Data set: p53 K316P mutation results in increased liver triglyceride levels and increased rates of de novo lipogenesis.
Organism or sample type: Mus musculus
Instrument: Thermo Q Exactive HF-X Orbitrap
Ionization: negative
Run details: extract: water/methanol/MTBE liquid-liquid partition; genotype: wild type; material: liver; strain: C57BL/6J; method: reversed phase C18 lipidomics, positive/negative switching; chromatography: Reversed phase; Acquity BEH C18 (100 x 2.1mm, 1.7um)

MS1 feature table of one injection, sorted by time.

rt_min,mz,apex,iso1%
11.69,654.6054,4.9e5,-
11.69,784.5884,3.8e5,-
11.69,862.5943,3.7e5,-
11.69,1597.2410,1.7e5,-
11.71,473.0042,2.3e5,-
11.73,993.6496,1.0e6,-
11.73,1543.2517,9.2e5,130
11.76,1662.3302,1.0e6,-
11.76,852.6496,3.9e5,-
11.78,285.0166,4.6e5,-
11.80,680.6205,1.3e6,40
11.80,291.9877,3.7e5,-
11.82,826.6354,1.3e6,-
11.82,976.5840,1.2e6,-
11.82,726.5830,1.1e6,-
11.82,540.0892,4.8e5,-
11.84,1609.2904,1.1e6,-
11.84,727.5864,8.6e5,-
11.84,680.5776,8.3e5,-
11.84,1703.2881,7.6e5,-
11.84,915.6233,7.3e5,-
11.84,700.5667,6.7e5,-
11.86,218.7171,1.3e6,-
11.86,1586.2684,1.1e6,-
11.86,1635.3080,1.0e6,84
11.86,1754.3017,7.6e5,-
11.86,1051.8117,6.9e5,-
11.86,628.5462,6.5e5,-
11.89,967.6352,1.2e6,-
11.89,769.6252,8.4e5,-
11.89,681.5796,6.6e5,-
11.91,840.5745,7.3e5,49
11.91,781.5969,5.7e5,-
11.91,824.6203,5.0e5,-
11.91,850.5621,4.8e5,-
11.91,441.0162,4.6e5,-
11.91,804.5766,4.1e5,-
11.91,242.1761,2.0e5,-
11.93,922.6603,1.2e6,53
11.93,814.6789,1.1e6,-
11.93,823.6392,2.2e5,-
11.93,473.0037,2.1e5,-
11.93,307.0000,1.6e5,-
11.93,1091.7552,1.6e5,-
11.95,810.5311,8.1e5,-
11.95,743.6087,7.9e5,-
11.95,834.5297,6.6e5,-
11.95,826.5614,4.8e5,64
11.95,912.6705,4.7e5,-
11.95,803.5661,4.4e5,-
11.95,266.1516,3.1e5,-
11.95,1027.7599,2.2e5,-
11.98,830.6003,1.1e6,-
11.98,861.6968,8.7e5,-
11.98,927.5761,7.0e5,70
11.98,1630.3397,6.5e5,-
11.98,927.6786,5.9e5,-
11.98,353.2007,3.8e5,-
11.98,714.5104,2.7e5,-
11.98,878.5927,2.2e5,-
11.98,723.4986,1.9e5,-
11.98,440.9987,1.8e5,-
12.00,768.5510,4.0e5,-
12.00,866.5917,3.4e5,-
12.00,297.1536,2.2e5,-
12.00,858.6368,2.0e5,-
12.00,452.9979,1.9e5,-
12.04,901.6646,7.6e5,-
12.04,700.6040,5.4e5,-
12.04,692.6212,4.0e5,-
12.04,946.6935,3.6e5,-
12.07,591.5845,9.5e5,-
12.07,627.5608,7.1e5,-
12.07,640.5906,5.4e5,-
12.07,875.6871,4.5e5,-
12.07,962.6865,4.2e5,-
12.07,594.5841,3.8e5,-
12.07,897.6855,3.7e5,88
12.07,1365.9753,2.4e5,-
12.07,341.1094,2.1e5,-
12.07,413.0039,1.6e5,-
12.07,336.9909,1.1e5,-
12.09,820.6461,1.2e6,-
12.09,1175.8156,7.8e5,98
12.09,1632.3399,6.2e5,100
12.09,809.6279,5.9e5,-
12.09,746.5940,5.5e5,-
12.09,1731.3200,4.9e5,78
12.09,929.6390,4.2e5,75
12.09,743.5445,4.1e5,-
12.09,580.0497,3.4e5,-
12.09,1658.3519,3.3e5,71
12.09,681.6204,2.8e5,-
12.09,752.6039,2.8e5,-
12.09,674.5865,2.7e5,-
12.09,1702.3361,2.3e5,-
12.09,248.9957,2.0e5,-
12.09,771.5768,1.9e5,-
12.09,461.0041,1.8e5,-
12.09,325.0091,1.7e5,-
12.09,302.9868,1.6e5,-
12.09,467.0136,1.6e5,-
12.09,464.9982,1.5e5,-
12.09,312.1724,1.4e5,-
12.11,1782.3258,1.3e6,97
12.11,832.6231,1.2e6,45
12.11,694.6366,8.7e5,69
12.11,1636.3278,8.5e5,97
12.11,787.6073,7.6e5,-
12.11,1065.8266,6.8e5,53
12.11,1704.3105,6.1e5,97
12.11,890.7011,5.8e5,-
12.11,990.5996,5.3e5,74
12.11,889.7019,4.2e5,-
12.11,1663.3443,3.3e5,139
12.11,714.5830,3.2e5,-
12.11,740.6412,2.7e5,-
12.11,971.6224,2.7e5,-
12.11,856.6071,2.4e5,-
12.11,893.0412,2.3e5,-
12.11,909.0384,2.2e5,-
12.11,228.9895,2.1e5,-
12.11,479.0133,2.0e5,-
12.11,368.9979,2.0e5,-
12.11,432.9920,1.9e5,-
12.11,435.0236,1.8e5,-
12.11,298.9936,1.8e5,-
12.11,374.9885,1.7e5,-
12.11,452.0370,1.5e5,-
12.11,332.9978,1.5e5,-
12.13,903.6339,6.5e5,-
12.13,1026.7542,4.3e5,-
12.13,682.0420,4.2e5,-
12.13,1200.8344,3.7e5,-
12.13,1851.3148,3.4e5,-
12.13,740.5980,3.1e5,-
12.13,905.6348,2.9e5,-
12.13,1000.7393,2.6e5,-
12.13,319.0006,1.4e5,-
12.16,642.5609,1.3e6,45
12.16,1049.6386,4.8e5,55
12.16,765.6269,3.3e5,-
12.16,751.5067,2.0e5,-
12.18,668.5767,9.6e5,-
12.18,669.5802,7.4e5,68
12.18,864.6729,6.8e5,-
12.18,782.6095,3.3e5,-
12.18,695.5962,2.9e5,-
12.18,314.9875,1.3e5,-
12.20,802.5628,8.4e5,-
12.20,636.5955,2.9e5,-
12.20,669.6242,2.0e5,-
12.20,242.9865,1.3e5,-
12.22,888.6716,1.2e6,50
12.22,910.6620,1.0e6,57
12.22,1007.7343,3.5e5,-
12.22,730.5767,3.3e5,-
12.22,738.5090,2.6e5,-
12.22,294.1828,1.6e5,-
12.22,744.5539,1.6e5,-
12.22,812.5414,1.6e5,-
12.22,326.1879,1.5e5,-
12.22,469.0292,1.4e5,-
12.22,433.0101,1.3e5,-
12.22,379.0003,1.2e5,-
12.22,459.0262,1.2e5,-
12.22,363.0067,1.2e5,-
12.22,836.5414,1.1e5,-
12.22,365.0042,1.1e5,-
12.22,249.9783,1.0e5,-
12.22,472.9856,9.2e4,-
12.25,808.6242,1.2e6,-
12.25,634.6109,4.5e5,-
12.25,878.6643,4.4e5,-
12.25,682.6367,3.7e5,-
12.25,886.5551,2.5e5,-
12.25,728.6421,1.8e5,-
12.25,757.6276,1.3e5,-
12.25,469.0106,1.0e5,-
12.25,490.9949,1.0e5,-
12.27,826.5978,8.3e5,-
12.27,322.9933,1.5e5,-
12.27,925.6647,1.4e5,-
12.27,569.0232,1.4e5,-
12.27,235.9262,1.3e5,-
12.27,313.0482,1.3e5,-
12.27,246.9999,1.1e5,-
12.27,501.0365,8.4e4,-
12.29,732.5931,1.3e6,-
12.29,885.7089,1.1e6,63
12.29,1463.9610,8.0e5,-
12.29,671.4671,3.0e5,-
12.29,810.6357,2.6e5,-
12.29,1466.9757,2.1e5,-
12.32,848.6965,1.2e6,-
12.32,788.6742,7.4e5,-
12.32,825.6876,6.8e5,-
12.32,862.6110,5.3e5,-
12.32,1063.6557,4.5e5,-
12.34,709.6124,9.0e5,-
